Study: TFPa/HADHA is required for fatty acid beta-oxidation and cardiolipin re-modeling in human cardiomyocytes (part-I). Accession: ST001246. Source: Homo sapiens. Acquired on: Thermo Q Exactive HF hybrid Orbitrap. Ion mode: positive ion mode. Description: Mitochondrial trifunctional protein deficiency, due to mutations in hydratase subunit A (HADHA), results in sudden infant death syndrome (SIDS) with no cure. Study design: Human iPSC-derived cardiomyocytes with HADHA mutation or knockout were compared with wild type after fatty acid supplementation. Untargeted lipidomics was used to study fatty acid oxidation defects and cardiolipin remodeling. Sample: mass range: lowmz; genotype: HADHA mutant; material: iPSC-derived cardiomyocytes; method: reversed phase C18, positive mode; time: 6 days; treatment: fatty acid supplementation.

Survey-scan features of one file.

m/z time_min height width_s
279.1451 10.13 3.7e5 29
124.0870 10.13 2.9e5 8
825.6947 10.14 2.8e5 6
149.0298 10.14 2.1e5 12
834.7551 10.14 1.8e5 4
213.1909 10.14 1.7e5 5
867.6839 10.14 1.6e5 4
852.7135 10.14 7.8e5 4
167.0339 10.14 5.6e5 44
691.4189 10.14 1.9e5 5
218.0845 10.14 1.9e5 6
279.1359 10.14 1.6e5 3
225.2093 10.15 3.3e5 70
211.1935 10.16 5.2e5 62
214.0298 10.16 1.6e5 3
149.0165 10.18 2.6e5 8
480.3957 10.18 2.4e5 4
301.1946 10.18 2.2e5 5
220.9344 10.18 1.9e5 4
214.0333 10.19 2.3e5 11
210.3158 10.19 1.5e5 4
217.9661 10.19 1.5e5 3
338.2327 10.20 6.5e5 125
279.1772 10.20 3.7e5 34
130.1648 10.20 3.1e5 50
368.2700 10.20 2.8e5 6
450.3579 10.20 1.8e5 3
943.8512 10.21 2.8e5 6
955.8473 10.21 2.1e5 4
138.1278 10.21 1.8e5 5
919.7153 10.22 4.2e5 6
968.8641 10.22 1.0e6 5
956.8616 10.22 2.9e5 5
994.8803 10.24 1.4e6 5
982.8790 10.24 7.8e5 5
130.1612 10.24 6.5e5 34
945.7307 10.24 5.8e5 6
979.8493 10.24 4.2e5 6
1034.9103 10.24 3.0e5 5
130.1533 10.24 2.3e5 4
997.7437 10.24 1.5e5 5
1008.8952 10.25 7.9e5 6
158.1539 10.25 1.8e5 7
988.7180 10.25 1.6e5 3
224.6925 10.25 1.6e5 3
1020.8954 10.25 5.2e5 6
971.7429 10.25 2.2e5 5
231.1961 10.25 1.9e5 5
801.6941 10.26 8.5e5 4
369.3516 10.26 7.1e5 8
124.0870 10.26 3.5e5 10
1035.9146 10.26 2.6e5 4
981.8658 10.26 2.2e5 3
226.2166 10.26 2.1e5 5
130.1534 10.27 2.2e5 3
666.6184 10.28 3.6e5 4
866.8178 10.28 3.5e5 4
881.8354 10.28 1.6e5 3
132.1383 10.28 8.2e5 10
149.0163 10.28 2.4e5 3
802.6978 10.29 4.6e5 4
196.1805 10.29 1.9e5 3
892.8329 10.30 1.4e6 5
906.8466 10.30 9.1e5 5
843.6845 10.30 3.9e5 4
864.8005 10.30 1.7e5 2
214.1016 10.31 9.1e5 6
279.1769 10.31 2.8e5 6
213.2313 10.31 2.2e5 3
214.9533 10.31 2.0e5 4
149.0307 10.31 1.8e5 5
132.1657 10.31 1.7e5 4
894.8393 10.32 3.4e5 5
696.6867 10.32 3.1e5 6
879.8163 10.32 2.7e5 6
549.4884 10.32 2.0e5 3
153.1386 10.33 2.6e5 3
869.6996 10.33 7.7e5 4
912.8005 10.33 2.8e5 6
772.6817 10.33 2.6e5 4
350.2542 10.33 2.5e5 6
911.6838 10.33 2.3e5 3
149.0162 10.33 1.9e5 5
931.8490 10.34 5.3e5 5
896.7188 10.34 5.0e5 5
212.1886 10.34 5.0e5 4
916.8312 10.34 3.7e5 4
890.8155 10.34 3.7e5 4
905.8321 10.34 3.7e5 5
938.8157 10.34 3.0e5 3
212.1951 10.34 2.9e5 4
575.5037 10.34 2.8e5 3
192.0735 10.34 1.7e5 11
212.4395 10.35 2.5e5 4
224.2007 10.35 2.2e5 3
304.2080 10.36 2.5e5 6
938.7026 10.36 2.4e5 4
937.6990 10.36 2.3e5 6
895.7156 10.36 8.3e5 6
218.6924 10.36 6.3e5 5
886.7836 10.36 2.8e5 3
218.9498 10.36 2.6e5 4
897.7195 10.36 2.4e5 4
964.7194 10.36 2.3e5 3
891.8180 10.36 2.0e5 4
971.8830 10.37 1.7e6 7
930.8448 10.37 9.9e5 6
218.6991 10.37 4.0e5 4
225.1961 10.37 3.9e5 5
218.9433 10.37 3.7e5 5
225.4470 10.37 2.3e5 4
917.8336 10.37 2.2e5 4
913.8047 10.37 2.0e5 5
948.7322 10.37 1.9e5 3
135.0838 10.38 5.7e5 16
957.8663 10.39 3.0e5 6
225.2030 10.39 2.3e5 5
976.8329 10.40 1.8e6 9
984.8949 10.40 1.3e6 7
1002.8485 10.40 1.1e6 6
180.1595 10.40 4.6e5 282
963.7150 10.40 2.1e5 6
942.8467 10.41 2.6e5 6
149.0160 10.41 2.1e5 3
210.3129 10.41 1.9e5 4
217.9688 10.41 1.9e5 4
237.0772 10.41 1.5e5 5
907.7628 10.42 1.6e6 8
977.8354 10.42 1.3e6 11
214.1015 10.43 1.1e6 23
1007.8036 10.43 2.7e5 4
198.1768 10.43 2.6e5 3
214.0707 10.44 2.3e5 5
214.9528 10.44 2.2e5 2
130.1532 10.44 2.2e5 4
213.2319 10.44 2.1e5 3
981.7879 10.45 5.6e5 5
718.6496 10.45 2.3e5 3
413.2661 10.46 1.9e6 14
921.7294 10.46 6.4e5 9
369.3517 10.46 6.4e5 4
772.6813 10.46 4.6e5 2
934.7805 10.46 3.4e5 2
435.3219 10.46 3.3e5 3
269.2265 10.46 3.0e5 4
437.3455 10.46 2.8e5 15
777.6362 10.46 2.8e5 2
780.7440 10.46 2.5e5 3
750.5582 10.46 2.3e5 3
480.3956 10.46 2.3e5 15
663.4538 10.46 2.3e5 2
579.2930 10.46 2.1e5 3
1029.8632 10.46 2.0e5 1
210.0842 10.46 1.8e5 3
973.8904 10.46 1.7e5 8
450.3580 10.46 1.6e5 13
304.2072 10.47 1.9e5 2
259.1475 10.47 1.8e5 10
371.2405 10.47 1.7e5 3
200.1920 10.47 1.6e5 4
214.1121 10.48 1.7e5 9
130.1613 10.49 6.4e5 22
149.0162 10.49 2.0e5 5
362.9266 10.49 2.0e5 3
170.0964 10.49 2.7e5 21
301.1946 10.49 2.5e5 7
130.1532 10.49 2.2e5 6
198.1767 10.50 3.2e5 7
841.7253 10.51 2.1e5 3
810.7546 10.51 1.6e5 5
216.9227 10.52 5.9e5 16
862.7861 10.52 7.1e5 6
836.7702 10.52 4.9e5 6
225.2092 10.52 3.3e5 16
867.7415 10.52 2.3e5 4
131.1562 10.54 2.2e5 7
710.7021 10.55 2.8e5 6
983.8814 10.55 2.8e5 6
214.0315 10.55 2.4e5 16
214.9535 10.55 2.1e5 6
152.0473 10.55 1.8e5 10
981.8649 10.56 5.4e5 10
1036.9261 10.56 5.2e5 9
958.8752 10.56 4.7e5 5
881.7476 10.56 4.5e5 5
908.7656 10.56 2.7e5 5
895.7150 10.56 2.3e5 3
996.8955 10.57 1.4e6 11
944.8640 10.57 5.9e5 5
893.7564 10.57 1.7e5 3
903.8127 10.57 1.3e6 4
1022.9108 10.57 8.4e5 9
930.8359 10.57 6.1e5 4
1011.9148 10.57 5.8e5 12
888.8008 10.57 5.5e5 7
972.8864 10.57 4.4e5 4
948.7488 10.57 3.8e5 11
973.7589 10.57 3.3e5 6
934.7814 10.57 3.2e5 10
853.8485 10.57 2.9e5 4
986.9011 10.57 2.5e5 4
231.7003 10.57 1.9e5 10
225.1962 10.57 1.8e5 4
1028.8627 10.57 1.6e5 4
210.0583 10.58 2.1e5 4
968.8613 10.58 1.8e5 6
990.7321 10.58 1.8e5 5
963.7145 10.58 1.8e5 4
149.0163 10.59 1.9e5 3
196.1590 10.59 1.8e5 3
894.7627 10.59 1.6e5 2
214.1087 10.60 2.7e5 6
304.2097 10.60 2.7e5 2
933.7788 10.60 1.5e6 10
191.0703 10.60 1.4e6 39
1010.9110 10.60 9.5e5 11
957.8686 10.60 2.0e5 3
1008.8933 10.60 1.8e5 9
158.9640 10.61 1.9e5 9
983.8037 10.62 8.9e5 5
135.0838 10.62 6.0e5 26
211.1934 10.62 3.6e5 16
960.7977 10.62 1.7e5 3
989.7295 10.62 1.7e5 6
947.7457 10.63 5.9e5 14
279.1410 10.63 3.8e5 141
196.1591 10.63 2.0e5 3
1007.8813 10.63 1.9e5 3
303.1470 10.63 1.7e5 2
979.8508 10.64 1.9e6 12
317.1148 10.64 4.4e5 7
279.1451 10.64 3.6e5 21
213.2313 10.64 2.5e5 3
218.9197 10.64 2.4e5 6
130.1533 10.64 2.3e5 6
999.7665 10.64 1.7e5 3
210.3155 10.64 1.6e5 4
984.8071 10.65 6.0e5 5
212.0742 10.65 3.0e5 23
882.7936 10.65 2.9e5 2
913.7623 10.65 2.7e5 2
198.1767 10.65 2.5e5 3
214.0704 10.65 2.4e5 10
1048.9261 10.65 1.8e5 3
214.0336 10.66 2.0e5 5
194.1175 10.66 2.5e5 14
218.0844 10.66 2.1e5 3
887.7463 10.66 1.8e5 2
919.7716 10.67 2.1e5 3
914.8165 10.67 1.0e6 4
279.1523 10.67 7.2e5 3
941.8352 10.67 5.3e5 5
872.7170 10.67 3.2e5 2
913.7009 10.67 2.6e5 3
908.8610 10.68 7.6e5 5
910.8157 10.69 2.1e5 4
551.5027 10.70 1.0e6 4
897.7311 10.70 7.9e5 7
907.8484 10.70 7.7e5 6
258.0975 10.70 5.0e5 3
871.7148 10.70 4.9e5 3
206.1890 10.70 2.3e5 3
212.6925 10.70 1.5e6 5
1004.8633 10.70 1.4e6 7
212.6990 10.70 8.7e5 5
940.8317 10.70 8.7e5 5
909.8642 10.70 5.3e5 4
923.8723 10.70 4.9e5 3
892.8285 10.70 4.3e5 5
1006.8714 10.70 4.3e5 9
663.4534 10.70 3.2e5 9
577.5178 10.73 1.8e6 5
854.7999 10.73 1.1e6 5
1005.8677 10.73 1.1e6 7
933.8665 10.73 9.3e5 6
212.9433 10.73 8.9e5 5
898.7325 10.73 6.7e5 5
304.2098 10.73 6.1e5 3
212.9498 10.73 5.6e5 5
668.6344 10.73 5.4e5 6
219.6981 10.73 4.3e5 5
919.8488 10.73 3.3e5 5
891.8139 10.73 2.9e5 3
213.2302 10.73 2.3e5 2
214.1016 10.74 1.2e6 9
159.0303 10.74 7.0e5 3
158.0308 10.74 1.9e5 4
219.2032 10.75 1.5e6 5
603.5346 10.75 1.4e6 3
219.4470 10.75 1.3e6 5
225.9508 10.75 9.3e5 5
225.7071 10.75 9.2e5 5
219.4538 10.75 8.3e5 5
918.8451 10.75 7.2e5 6
225.9579 10.75 5.9e5 5
917.8298 10.75 4.3e5 3
669.6382 10.75 3.5e5 2
943.8438 10.75 2.7e5 3
231.1229 10.75 1.7e5 5
225.7000 10.75 1.5e6 5
578.5229 10.75 6.0e5 6
304.2140 10.76 5.1e5 3
958.8784 10.77 8.5e5 5
923.7466 10.77 8.3e5 3
975.9039 10.77 5.4e5 3
724.7183 10.77 4.0e5 2
939.7153 10.77 3.0e5 6
910.8252 10.78 7.6e5 3
884.8065 10.78 7.5e5 3
944.8603 10.78 3.9e5 4
1030.8793 10.78 3.8e5 3
975.7608 10.78 3.8e5 2
965.7319 10.78 3.2e5 3
214.1054 10.78 3.8e5 7
858.7912 10.78 2.9e5 5
750.5578 10.78 2.6e5 4
132.1657 10.79 2.1e5 3
214.1086 10.80 2.7e5 2
989.9210 10.80 2.1e5 3
214.1162 10.81 1.7e5 4
198.1768 10.82 2.8e5 4
832.7756 10.82 2.3e5 5
130.1533 10.82 2.2e5 3
915.7765 10.82 1.9e5 3
889.7625 10.82 1.7e5 3
983.8043 10.83 2.7e5 3
825.7733 10.83 1.9e5 2
957.7891 10.83 1.9e5 4
925.7509 10.83 1.8e5 5
226.2167 10.83 1.8e5 3
190.0500 10.83 1.6e5 4
859.7945 10.83 2.1e5 5
213.2283 10.83 1.8e5 3
992.8632 10.83 1.6e5 4
130.1613 10.84 6.9e5 7
192.1384 10.84 2.8e5 5
282.2793 10.84 2.0e5 8
213.2317 10.85 1.5e5 4
279.1411 10.86 4.0e5 17
720.6655 10.86 3.6e5 4
213.1909 10.86 1.6e5 17
1012.9267 10.86 1.4e6 6
949.7621 10.86 6.7e5 6
991.7469 10.86 3.0e5 4
782.7600 10.86 2.1e5 3
130.1533 10.87 2.4e5 5
808.7751 10.88 4.4e5 5
232.2039 10.88 3.4e5 5
480.3958 10.88 2.2e5 8
232.2110 10.88 2.0e5 4
1001.7818 10.88 1.9e5 5
993.7495 10.88 1.6e5 3
999.9147 10.88 1.5e6 7
897.8641 10.88 5.2e5 4
970.8769 10.88 2.6e5 5
1011.9133 10.88 2.4e5 7
232.4550 10.88 2.3e5 4
874.7883 10.89 1.8e6 5
1024.9267 10.89 1.6e6 4
983.8813 10.89 9.3e5 5
939.9107 10.89 7.0e5 4
868.8267 10.89 4.1e5 3
953.9259 10.89 4.1e5 5
838.7857 10.89 3.8e5 3
238.7079 10.89 2.2e5 5
350.2545 10.89 2.2e5 3
158.1539 10.89 2.1e5 5
925.8947 10.89 1.8e5 2
1017.7627 10.89 1.7e5 4
238.9588 10.89 1.7e5 5
238.7150 10.89 1.6e5 4
1038.9428 10.90 8.1e5 5
864.8008 10.91 1.0e6 5
279.1522 10.91 6.2e5 7
961.8101 10.92 1.1e6 7
834.7914 10.92 1.0e6 5
890.8162 10.92 9.4e5 5
860.8064 10.92 7.6e5 5
975.7774 10.92 4.5e5 5
916.8323 10.92 4.0e5 3
1010.9106 10.92 3.0e5 5
149.0295 10.92 2.3e5 7
210.3151 10.92 1.6e5 11
890.7664 10.92 1.6e5 5
839.7463 10.92 5.0e5 5
865.7612 10.92 4.0e5 5
895.7726 10.92 3.2e5 5
214.0314 10.92 2.5e5 5
142.0040 10.93 2.4e5 7
214.1017 10.94 1.1e6 18
279.1772 10.94 2.9e5 12
304.2102 10.94 2.5e5 3
149.0305 10.94 2.1e5 5
896.7759 10.94 1.6e5 3
1050.9415 10.95 2.0e5 4
977.7825 10.95 1.7e5 4
214.9519 10.95 1.5e5 5
214.1478 10.97 2.4e5 9
214.0672 10.97 1.9e5 4
131.1562 10.97 1.6e5 10
